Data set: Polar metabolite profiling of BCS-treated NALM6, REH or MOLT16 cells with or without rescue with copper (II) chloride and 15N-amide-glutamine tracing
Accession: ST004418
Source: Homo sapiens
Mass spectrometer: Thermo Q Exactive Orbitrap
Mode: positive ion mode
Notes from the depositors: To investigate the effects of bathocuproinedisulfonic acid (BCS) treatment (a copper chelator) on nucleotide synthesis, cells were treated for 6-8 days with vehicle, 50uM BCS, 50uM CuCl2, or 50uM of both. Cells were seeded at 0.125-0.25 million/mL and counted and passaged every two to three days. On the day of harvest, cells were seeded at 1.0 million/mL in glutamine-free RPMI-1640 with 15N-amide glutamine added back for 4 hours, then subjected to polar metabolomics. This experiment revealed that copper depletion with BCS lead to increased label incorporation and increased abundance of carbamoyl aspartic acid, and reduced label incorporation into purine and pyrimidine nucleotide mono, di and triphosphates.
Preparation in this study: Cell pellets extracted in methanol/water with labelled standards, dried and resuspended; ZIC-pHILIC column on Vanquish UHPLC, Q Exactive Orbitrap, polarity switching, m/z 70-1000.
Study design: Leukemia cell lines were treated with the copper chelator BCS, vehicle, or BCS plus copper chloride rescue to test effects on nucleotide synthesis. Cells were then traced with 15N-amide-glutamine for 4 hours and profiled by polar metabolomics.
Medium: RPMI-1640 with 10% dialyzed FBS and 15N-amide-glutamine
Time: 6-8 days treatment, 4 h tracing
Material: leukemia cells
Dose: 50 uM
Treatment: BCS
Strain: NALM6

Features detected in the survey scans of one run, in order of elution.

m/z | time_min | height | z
209.060 | 2.06 | 1.2e5 | -
494.324 | 2.06 | 1.1e5 | -
251.185 | 2.08 | 4.8e5 | -
525.375 | 2.08 | 4.3e5 | -
217.107 | 2.08 | 2.0e5 | -
648.626 | 2.08 | 2.0e5 | -
90.177 | 2.08 | 1.9e5 | -
356.013 | 2.08 | 1.7e5 | -
242.175 | 2.08 | 1.7e5 | -
487.099 | 2.08 | 1.2e5 | -
258.205 | 2.08 | 9.8e4 | -
90.066 | 2.11 | 3.6e5 | -
520.333 | 2.11 | 2.7e5 | -
393.158 | 2.11 | 2.3e5 | -
295.210 | 2.11 | 2.2e5 | -
81.618 | 2.11 | 2.1e5 | -
473.082 | 2.11 | 1.7e5 | -
181.159 | 2.11 | 1.6e5 | -
250.062 | 2.11 | 1.6e5 | -
564.357 | 2.11 | 1.4e5 | -
91.054 | 2.11 | 1.4e5 | -
197.154 | 2.11 | 1.1e5 | -
164.143 | 2.11 | 1.1e5 | -
272.185 | 2.11 | 9.6e4 | -
214.180 | 2.13 | 2.9e5 | -
358.366 | 2.13 | 2.9e5 | -
163.133 | 2.13 | 2.1e5 | -
163.148 | 2.13 | 1.7e5 | -
237.169 | 2.13 | 1.6e5 | -
330.335 | 2.13 | 1.3e5 | -
133.101 | 2.13 | 1.1e5 | -
225.196 | 2.13 | 1.0e5 | -
190.108 | 2.13 | 9.0e4 | -
432.279 | 2.16 | 4.4e5 | -
309.125 | 2.16 | 3.9e5 | -
476.306 | 2.16 | 2.9e5 | -
209.154 | 2.16 | 2.6e5 | -
216.196 | 2.16 | 2.4e5 | -
180.175 | 2.16 | 2.2e5 | -
380.035 | 2.16 | 2.0e5 | -
208.170 | 2.16 | 2.0e5 | -
171.102 | 2.16 | 1.7e5 | -
227.164 | 2.16 | 1.4e5 | -
318.053 | 2.16 | 1.1e5 | -
229.198 | 2.18 | 3.9e5 | -
302.242 | 2.18 | 2.3e5 | -
211.133 | 2.18 | 1.4e5 | -
254.211 | 2.18 | 1.2e5 | -
198.185 | 2.21 | 4.1e5 | -
123.080 | 2.21 | 2.0e5 | -
211.169 | 2.21 | 1.9e5 | -
175.148 | 2.21 | 1.4e5 | -
410.325 | 2.21 | 1.4e5 | -
102.091 | 2.21 | 1.0e5 | -
172.133 | 2.23 | 4.0e5 | -
211.097 | 2.23 | 2.1e5 | -
137.096 | 2.23 | 1.2e5 | -
816.585 | 2.23 | 1.0e5 | -
388.253 | 2.26 | 4.8e5 | -
155.107 | 2.26 | 1.7e5 | -
312.114 | 2.26 | 1.4e5 | -
90.177 | 2.26 | 1.4e5 | -
139.112 | 2.26 | 1.0e5 | -
357.277 | 2.26 | 8.2e4 | -
212.165 | 2.28 | 7.9e5 | -
344.226 | 2.28 | 6.3e5 | -
230.175 | 2.28 | 3.7e5 | -
343.294 | 2.28 | 2.9e5 | -
193.144 | 2.28 | 2.8e5 | -
327.200 | 2.28 | 1.6e5 | -
274.273 | 2.28 | 1.4e5 | -
139.075 | 2.28 | 1.1e5 | -
191.143 | 2.28 | 8.5e4 | -
215.128 | 2.28 | 8.1e4 | -
151.112 | 2.28 | 8.0e4 | -
157.136 | 2.31 | 3.9e5 | -
167.107 | 2.31 | 1.7e5 | -
236.047 | 2.31 | 1.5e5 | -
260.257 | 2.31 | 1.2e5 | -
135.102 | 2.31 | 1.1e5 | -
184.170 | 2.31 | 1.1e5 | -
282.278 | 2.31 | 8.8e4 | -
283.174 | 2.33 | 5.7e5 | -
202.087 | 2.33 | 1.2e5 | -
156.081 | 2.33 | 1.1e5 | -
199.144 | 2.33 | 9.1e4 | -
300.200 | 2.35 | 7.2e5 | 1
427.094 | 2.35 | 1.9e5 | -
300.288 | 2.35 | 1.3e5 | -
213.149 | 2.35 | 1.0e5 | -
280.099 | 2.35 | 9.5e4 | -
222.031 | 2.38 | 4.7e5 | -
516.009 | 2.38 | 1.6e5 | -
183.102 | 2.38 | 1.5e5 | -
256.175 | 2.40 | 8.2e5 | -
196.097 | 2.40 | 4.3e5 | -
174.149 | 2.40 | 1.4e5 | -
224.028 | 2.40 | 1.4e5 | -
136.076 | 2.40 | 1.3e5 | -
529.049 | 2.40 | 1.3e5 | -
184.061 | 2.40 | 1.2e5 | -
336.063 | 2.43 | 6.7e5 | -
445.051 | 2.43 | 6.0e5 | 1
325.101 | 2.43 | 5.0e5 | 1
198.149 | 2.43 | 4.6e5 | -
365.007 | 2.43 | 2.2e5 | -
180.102 | 2.43 | 1.7e5 | -
216.159 | 2.43 | 1.7e5 | -
302.195 | 2.43 | 1.6e5 | -
219.057 | 2.43 | 1.5e5 | -
367.004 | 2.43 | 1.4e5 | -
743.575 | 2.43 | 1.1e5 | -
801.614 | 2.43 | 1.0e5 | -
732.579 | 2.43 | 9.2e4 | -
400.242 | 2.43 | 9.1e4 | -
240.063 | 2.45 | 7.8e5 | -
528.180 | 2.45 | 6.4e5 | -
446.991 | 2.45 | 4.9e5 | -
81.394 | 2.45 | 3.2e5 | -
212.149 | 2.45 | 3.0e5 | -
462.966 | 2.45 | 2.8e5 | -
151.087 | 2.45 | 2.6e5 | -
78.174 | 2.45 | 2.5e5 | -
89.842 | 2.45 | 2.4e5 | -
147.055 | 2.45 | 2.4e5 | -
119.060 | 2.45 | 2.0e5 | -
150.079 | 2.45 | 1.9e5 | -
87.623 | 2.45 | 1.8e5 | -
221.169 | 2.45 | 1.7e5 | -
177.112 | 2.45 | 1.7e5 | -
816.698 | 2.45 | 1.6e5 | -
404.074 | 2.45 | 1.5e5 | -
81.505 | 2.45 | 1.4e5 | -
258.169 | 2.45 | 1.3e5 | -
123.092 | 2.45 | 1.3e5 | -
824.613 | 2.45 | 1.1e5 | -
156.138 | 2.45 | 1.1e5 | -
774.629 | 2.45 | 9.8e4 | -
227.127 | 2.45 | 9.5e4 | -
341.169 | 2.45 | 9.1e4 | -
81.729 | 2.45 | 8.1e4 | -
787.660 | 2.48 | 1.9e5 | -
81.618 | 2.48 | 1.7e5 | -
439.026 | 2.48 | 1.1e5 | -
133.086 | 2.50 | 1.6e5 | -
297.133 | 2.50 | 1.1e5 | -
141.066 | 2.50 | 7.7e4 | -
502.244 | 2.53 | 1.2e5 | -
200.165 | 2.53 | 1.1e5 | -
208.016 | 2.55 | 2.4e5 | -
818.634 | 2.55 | 1.8e5 | -
300.070 | 2.55 | 1.3e5 | -
461.009 | 2.55 | 1.3e5 | -
190.098 | 2.58 | 5.4e5 | -
103.087 | 2.58 | 4.5e5 | -
110.071 | 2.58 | 3.7e5 | -
355.112 | 2.58 | 3.7e5 | -
193.078 | 2.58 | 1.4e5 | -
89.071 | 2.58 | 1.3e5 | -
221.092 | 2.58 | 9.4e4 | -
172.097 | 2.58 | 8.7e4 | -
136.063 | 2.60 | 6.7e5 | -
168.079 | 2.60 | 2.9e5 | -
281.139 | 2.60 | 1.5e5 | -
295.056 | 2.60 | 1.4e5 | -
227.175 | 2.60 | 1.2e5 | -
211.045 | 2.60 | 1.1e5 | -
377.094 | 2.60 | 8.6e4 | -
184.133 | 2.63 | 1.2e5 | -
271.054 | 2.63 | 9.4e4 | -
202.144 | 2.63 | 9.2e4 | -
138.091 | 2.65 | 1.9e5 | -
328.108 | 2.65 | 9.1e4 | -
323.086 | 2.67 | 2.9e5 | -
89.060 | 2.67 | 1.7e5 | -
324.063 | 2.67 | 1.2e5 | -
280.099 | 2.67 | 8.7e4 | -
568.991 | 2.67 | 7.7e4 | -
125.000 | 2.67 | 6.9e4 | -
168.123 | 2.70 | 4.6e5 | -
431.035 | 2.70 | 4.3e5 | 1
95.060 | 2.70 | 4.2e5 | -
351.081 | 2.70 | 3.1e5 | -
283.029 | 2.70 | 2.0e5 | -
194.081 | 2.70 | 1.9e5 | -
279.097 | 2.72 | 1.8e5 | -
136.100 | 2.72 | 7.8e4 | -
98.071 | 2.75 | 7.6e5 | -
130.086 | 2.75 | 3.3e5 | -
100.076 | 2.75 | 1.4e5 | -
110.024 | 2.75 | 1.0e5 | -
142.086 | 2.75 | 8.2e4 | -
779.571 | 2.75 | 6.5e4 | -
188.056 | 2.77 | 6.1e5 | -
298.095 | 2.77 | 5.7e5 | -
197.092 | 2.80 | 3.4e5 | -
169.097 | 2.80 | 2.0e5 | -
283.091 | 2.80 | 1.9e5 | -
251.102 | 2.80 | 1.5e5 | -
300.090 | 2.80 | 1.4e5 | -
